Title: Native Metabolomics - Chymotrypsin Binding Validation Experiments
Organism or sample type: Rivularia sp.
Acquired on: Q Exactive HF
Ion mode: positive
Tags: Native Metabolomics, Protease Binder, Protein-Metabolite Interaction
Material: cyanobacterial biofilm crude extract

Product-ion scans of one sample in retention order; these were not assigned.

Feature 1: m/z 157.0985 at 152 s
main peaks: m/z 157.0984; 91.0579; 73.0474
other peaks: m/z 141.9701; 123.9594; 66.0427

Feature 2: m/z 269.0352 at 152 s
main peaks: m/z 202.9942; 184.9838; 174.9996; 159.0044; 156.9889; 140.9939
other peaks: m/z 226.0099; 221.0326; 203.0202; 125.9609; 119.9492; 107.9506; 90.9480; 89.9404; 85.0591; 84.9603; 72.9377; 66.0425

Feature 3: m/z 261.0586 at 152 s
main peaks: m/z 195.0176; 177.0070; 167.0226; 149.0121; 131.0016
other peaks: m/z 250.9735; 232.9644; 220.9638; 202.9543; 194.9631; 194.9427; 187.0227; 158.9276; 112.9914; 100.9914; 84.9601; 66.0428; 56.9655

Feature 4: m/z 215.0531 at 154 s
main peaks: m/z 167.0226; 149.0122; 131.0016; 84.9602; 56.9655
other peaks: m/z 215.0535; 204.9335; 194.9484; 176.9385; 172.0285; 158.9277; 119.0018; 112.9911; 102.9706; 100.9914; 98.9757; 74.9760

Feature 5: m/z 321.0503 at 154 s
main peaks: m/z 179.0332; 161.0226; 143.0123
other peaks: m/z 288.0501; 273.0202; 255.0099; 245.0750; 227.0641; 194.1905; 92.8790; 85.0589; 84.9601; 58.9613

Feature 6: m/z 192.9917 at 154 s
main peaks: m/z 183.0075; 182.0011; 164.9845; 148.9886; 131.9532; 116.9664; 80.9455; 66.0427
other peaks: m/z 146.9737; 144.9595; 134.9738; 98.9558; 90.9480; 85.0591; 84.9599; 72.9377; 68.0568; 56.9655

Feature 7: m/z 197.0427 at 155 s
main peaks: m/z 167.0228; 149.0121; 131.0017; 112.9913
other peaks: m/z 197.0428; 183.0073; 173.9943; 172.9919; 152.9836; 116.9664; 85.0594; 84.9603; 72.0814; 71.9525; 70.0657; 66.0428; 56.9655

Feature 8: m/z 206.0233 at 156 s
main peaks: m/z 183.0072; 66.0426
other peaks: m/z 181.9688; 178.0390; 157.9870; 140.9884; 139.9819; 130.0177; 121.9669; 117.9732; 116.9665; 116.0530; 85.0595; 80.9457; 56.9655

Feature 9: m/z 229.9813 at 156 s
main peaks: m/z 174.9994; 156.9888; 68.0568
other peaks: m/z 217.9016; 217.8769; 184.9849; 140.9944; 138.9479; 120.9377; 105.9175; 90.9483; 85.0594; 84.9601; 72.9378; 71.9299; 66.0427; 55.9351; 50.0147

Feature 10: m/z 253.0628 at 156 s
main peaks: m/z 187.0218; 169.0112; 84.9602
other peaks: m/z 210.0379; 205.0324; 102.9706

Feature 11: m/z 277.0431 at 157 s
main peaks: m/z 211.0021; 183.0071; 66.0427
other peaks: m/z 277.0422; 197.9939; 182.0008; 116.9666; 80.9455

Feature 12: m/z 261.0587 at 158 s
main peaks: m/z 195.0176; 177.0071; 167.0229; 149.0122; 131.0018
other peaks: m/z 250.9749; 232.9641; 202.9538; 194.9627; 194.9434; 187.0235; 172.0283; 158.9274; 84.9602; 66.0427; 56.9655

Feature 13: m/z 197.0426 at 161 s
main peaks: m/z 167.0229; 149.0122; 131.0017; 112.9913
other peaks: m/z 183.0072; 172.9930; 172.0283; 169.1336; 152.9842; 142.9818; 117.9663; 116.9666; 85.0596; 84.9606; 71.9526; 70.0659; 66.0427; 56.9655

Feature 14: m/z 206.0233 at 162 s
main peaks: m/z 183.0072; 66.0427
other peaks: m/z 196.0486; 181.9678; 178.0388; 160.0285; 157.9878; 139.9770; 121.9667; 116.9662; 116.0533; 85.0597; 80.9457; 56.9655

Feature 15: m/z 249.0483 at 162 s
main peaks: m/z 184.0135; 183.0072; 66.0427
other peaks: m/z 246.9160; 230.8846; 116.9666; 115.0436; 94.9207; 84.9602

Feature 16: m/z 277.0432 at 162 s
main peaks: m/z 211.0021; 183.0070; 66.0427
other peaks: m/z 277.0428; 217.1207; 197.9940; 182.0014; 116.9663

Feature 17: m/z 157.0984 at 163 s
main peaks: m/z 157.0984; 91.0578; 73.0474
other peaks: m/z 141.9698; 123.9594; 72.9378; 66.0427

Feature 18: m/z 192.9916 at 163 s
main peaks: m/z 183.0073; 182.0014; 164.9845; 148.9891; 116.9664; 80.9456; 66.0427
other peaks: m/z 146.9741; 134.9741; 131.9532; 113.9430; 102.9477; 98.9560; 90.9486; 85.0594; 84.9602; 72.9378; 56.9655

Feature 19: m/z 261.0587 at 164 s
main peaks: m/z 195.0174; 177.0070; 167.0226; 149.0121; 131.0017
other peaks: m/z 250.9734; 232.9645; 202.9532; 194.9632; 194.9432; 187.0216; 158.9283; 112.9915; 84.9603; 66.0429; 56.9656

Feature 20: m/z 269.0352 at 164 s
main peaks: m/z 202.9942; 184.9836; 174.9994; 159.0044; 156.9889; 140.9938
other peaks: m/z 225.0472; 223.1493; 203.0211; 202.9725; 177.0077; 125.9611; 107.9507; 90.9485; 89.9404; 72.9377; 66.0427

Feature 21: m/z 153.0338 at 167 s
main peaks: m/z 143.0494
other peaks: m/z 147.9567; 141.9702; 125.0391; 118.9546; 114.9715; 113.0222; 85.0593; 82.9337; 68.0568

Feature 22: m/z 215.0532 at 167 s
main peaks: m/z 176.9382; 167.0226; 158.9276; 149.0121; 131.0016; 84.9602; 56.9655
other peaks: m/z 204.9324; 194.9483; 192.0017; 141.9585; 119.0019; 113.9641; 112.9914; 102.9706; 100.9914; 98.9758; 90.9482

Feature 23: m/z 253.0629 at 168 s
main peaks: m/z 187.0217; 169.0112; 84.9602
other peaks: m/z 210.0376; 205.0322; 102.9705

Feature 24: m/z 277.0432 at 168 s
main peaks: m/z 211.0020; 183.0073; 66.0426
other peaks: m/z 277.0439; 235.1687; 197.9940; 182.0012; 174.8997; 116.9662

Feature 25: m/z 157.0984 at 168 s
main peaks: m/z 157.0983; 91.0578; 73.0474
other peaks: m/z 141.9698; 123.9594; 72.9377; 66.0426

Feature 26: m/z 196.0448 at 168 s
main peaks: m/z 173.0287; 116.9664
other peaks: m/z 196.0445; 172.9925; 171.0132; 153.9978; 139.9822; 130.9819; 98.9560; 80.9456; 68.0568; 57.0706

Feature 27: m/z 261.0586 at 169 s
main peaks: m/z 195.0175; 177.0071; 167.0223; 149.0121; 131.0017
other peaks: m/z 232.9643; 223.9841; 202.9541; 194.9629; 194.9444; 187.0227; 176.9376; 172.0289; 112.9909; 100.9911; 84.9603; 66.0428; 56.9656

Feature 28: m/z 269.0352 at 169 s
main peaks: m/z 202.9942; 184.9837; 175.0001; 159.0044; 156.9887; 140.9938
other peaks: m/z 220.9060; 212.9992; 202.9727; 189.9874; 177.0071; 107.9507; 90.9481; 89.9404; 85.0595; 72.9378; 68.0568; 66.0426

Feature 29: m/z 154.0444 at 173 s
main peaks: m/z 149.0124; 144.0502; 136.9323; 131.0015; 130.9820; 130.0292; 121.0239; 85.0594; 68.0567
other peaks: m/z 130.0530; 122.0431; 121.0081; 116.9668; 115.9702; 113.0219; 112.9915; 109.9588; 56.9656

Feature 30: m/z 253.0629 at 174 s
main peaks: m/z 187.0218; 169.0112; 84.9602
other peaks: m/z 210.0376; 205.0323; 172.9923; 102.9706

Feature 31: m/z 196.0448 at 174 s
main peaks: m/z 173.0286; 116.9664
other peaks: m/z 171.0129; 139.9822; 130.9818; 98.9559; 80.9456; 68.0567; 57.0707

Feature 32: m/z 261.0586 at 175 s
main peaks: m/z 195.0171; 177.0070; 167.0228; 149.0121; 131.0016
other peaks: m/z 250.9738; 232.9641; 229.0412; 220.2711; 202.9549; 194.9631; 194.9438; 166.9456; 158.9283; 119.0024; 85.0597; 84.9602; 56.9656

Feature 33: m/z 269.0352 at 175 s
main peaks: m/z 202.9943; 184.9837; 159.0045; 156.9888; 140.9938
other peaks: m/z 226.0081; 220.9049; 202.9723; 177.0062; 175.0002; 125.9611; 119.9489; 107.9503; 90.9480; 89.9403; 85.0592; 72.9376; 66.0425

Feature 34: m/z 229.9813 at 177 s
main peaks: m/z 174.9992; 156.9887; 68.0567; 66.0427
other peaks: m/z 224.0172; 202.9941; 184.9844; 138.9478; 120.9376; 92.9127; 90.9481; 87.9067; 85.0594; 84.9602; 72.9378; 71.9298; 55.9350; 50.0145

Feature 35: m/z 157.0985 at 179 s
main peaks: m/z 157.0985; 91.0579; 73.0474
other peaks: m/z 141.9700; 138.9464; 123.9594; 114.0735; 72.9378; 66.0427

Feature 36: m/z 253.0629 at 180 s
main peaks: m/z 187.0219; 169.0114; 84.9602
other peaks: m/z 210.0383; 205.0325; 172.9922; 116.9665; 102.9705

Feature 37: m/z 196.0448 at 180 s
main peaks: m/z 173.0287; 116.9664
other peaks: m/z 171.0129; 139.9821; 130.9818; 98.9561; 80.9456; 68.0567; 57.0706

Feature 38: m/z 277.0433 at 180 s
main peaks: m/z 211.0021; 183.0072; 66.0427
other peaks: m/z 277.0433; 266.9487; 235.1689; 211.0258; 197.9944; 192.9111; 182.0015; 116.9663; 80.9456

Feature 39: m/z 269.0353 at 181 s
main peaks: m/z 202.9942; 184.9836; 159.0044; 156.9888; 140.9938
other peaks: m/z 267.0005; 226.0094; 221.0326; 220.9074; 189.9879; 177.0068; 175.0014; 149.0119; 125.9607; 90.9479; 89.9402; 72.9375; 66.0426

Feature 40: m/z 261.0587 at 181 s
main peaks: m/z 195.0177; 177.0070; 167.0226; 149.0123; 131.0016
other peaks: m/z 250.9755; 246.0003; 232.9650; 231.9064; 202.9548; 194.9628; 194.9438; 176.9376; 172.0278; 158.9274; 84.9601; 66.0428; 56.9654

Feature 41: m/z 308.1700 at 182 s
main peaks: m/z 285.1531; 243.1070; 229.0915; 173.0285; 172.9923; 116.9663
other peaks: m/z 285.1191; 285.0082; 283.1376; 251.1113; 229.0546; 227.0756; 211.0802; 209.0647; 187.0449; 171.0127; 142.9818; 130.9816

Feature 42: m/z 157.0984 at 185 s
main peaks: m/z 157.0984; 91.0578; 73.0474
other peaks: m/z 141.9699; 138.9463; 123.9594; 72.9377; 66.0427

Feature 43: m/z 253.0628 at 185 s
main peaks: m/z 187.0219; 169.0113; 84.9602
other peaks: m/z 230.0934; 210.0380; 205.0322; 174.0288; 172.9927; 158.9767; 117.9663; 116.9665; 102.9706

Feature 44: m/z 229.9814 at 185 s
main peaks: m/z 174.9993; 156.9888; 68.0568; 66.0427
other peaks: m/z 202.9950; 140.9938; 138.9470; 120.9381; 116.9662; 90.9482; 89.0709; 85.0592; 84.9602; 72.9376; 71.9297; 59.8890; 55.9351; 50.0145

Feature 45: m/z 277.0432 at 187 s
main peaks: m/z 211.0022; 183.0075; 66.0427
other peaks: m/z 277.0404; 235.1688; 234.0203; 217.8926; 197.9939; 192.9103; 182.0004; 116.9663; 80.9457

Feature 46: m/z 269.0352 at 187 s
main peaks: m/z 202.9940; 184.9834; 159.0044; 156.9887; 140.9936
other peaks: m/z 266.9986; 254.9601; 221.0329; 212.9992; 177.0059; 175.0015; 125.9613; 90.9479; 89.9403; 85.0595; 84.9602; 72.9377; 66.0425

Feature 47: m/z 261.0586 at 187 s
main peaks: m/z 195.0173; 177.0070; 167.0230; 149.0120; 131.0017
other peaks: m/z 250.9752; 232.9646; 219.7651; 219.7443; 212.9510; 202.9545; 194.9629; 194.9440; 187.0224; 86.0705; 84.9604; 56.9654

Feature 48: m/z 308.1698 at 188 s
main peaks: m/z 285.1532; 229.0912; 173.0287; 172.9925; 171.0136; 116.9663
other peaks: m/z 285.1183; 285.0112; 283.1391; 251.1111; 243.1070; 229.0549; 227.0769; 224.0196; 211.0815; 209.0658; 187.0448; 130.9819

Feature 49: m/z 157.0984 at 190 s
main peaks: m/z 157.0984; 91.0579; 73.0474
other peaks: m/z 141.9699; 138.9464; 123.9594; 72.9378; 66.0427

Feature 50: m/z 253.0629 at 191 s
main peaks: m/z 187.0219; 169.0114; 84.9602
other peaks: m/z 210.0370; 205.0326; 172.9922; 116.9663; 102.9707

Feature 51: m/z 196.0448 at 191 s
main peaks: m/z 173.0287; 116.9664
other peaks: m/z 171.0135; 142.9819; 139.9821; 130.9819; 98.9558; 80.9456; 68.0567; 57.0705

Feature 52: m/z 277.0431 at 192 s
main peaks: m/z 211.0021; 183.0078; 66.0427
other peaks: m/z 277.0422; 235.1687; 210.9518; 197.9942; 192.9106; 182.0009; 116.9664

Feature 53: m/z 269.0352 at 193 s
main peaks: m/z 202.9942; 184.9837; 175.0002; 159.0043; 156.9888; 140.9937
other peaks: m/z 267.0002; 226.0084; 177.0076; 149.0117; 109.0737; 101.8627; 90.9481; 89.9402; 84.9603; 72.9378; 66.0426

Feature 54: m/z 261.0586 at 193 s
main peaks: m/z 195.0175; 177.0069; 167.0229; 149.0122; 131.0016
other peaks: m/z 250.9737; 232.9646; 220.9649; 220.7784; 220.7585; 204.9289; 202.9534; 194.9633; 194.9427; 158.9283; 84.9603; 56.9656

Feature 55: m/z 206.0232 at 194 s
main peaks: m/z 183.0071; 66.0427
other peaks: m/z 200.8964; 178.0390; 168.0565; 160.0280; 116.9664; 116.0531; 112.9246; 88.0222; 56.9655

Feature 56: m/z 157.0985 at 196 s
main peaks: m/z 157.0984; 91.0578; 73.0474
other peaks: m/z 141.9700; 138.9465; 123.9594; 72.9378; 66.0427

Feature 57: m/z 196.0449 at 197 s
main peaks: m/z 173.0286; 116.9664
other peaks: m/z 190.9853; 172.9923; 171.0127; 154.9818; 142.9821; 139.9822; 130.9817; 98.9560; 80.9457; 68.0568; 57.0706

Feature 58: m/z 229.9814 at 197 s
main peaks: m/z 174.9995; 156.9889; 68.0568
other peaks: m/z 202.9947; 184.9855; 159.0048; 155.9818; 138.9479; 110.9443; 90.9482; 85.0596; 84.9603; 72.9379; 71.9298; 66.0427; 55.9352

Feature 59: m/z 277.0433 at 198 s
main peaks: m/z 211.0023; 183.0074; 66.0427
other peaks: m/z 277.0420; 235.1682; 228.9587; 224.0207; 197.9942; 192.9110; 182.0006; 116.9663; 84.9602

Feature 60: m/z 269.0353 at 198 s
main peaks: m/z 202.9943; 184.9838; 174.9992; 159.0044; 156.9887; 140.9938
other peaks: m/z 203.0234; 203.0197; 184.8003; 177.0071; 149.0124; 137.9597; 119.9486; 90.9481; 89.9404; 84.9601; 72.9378; 66.0426
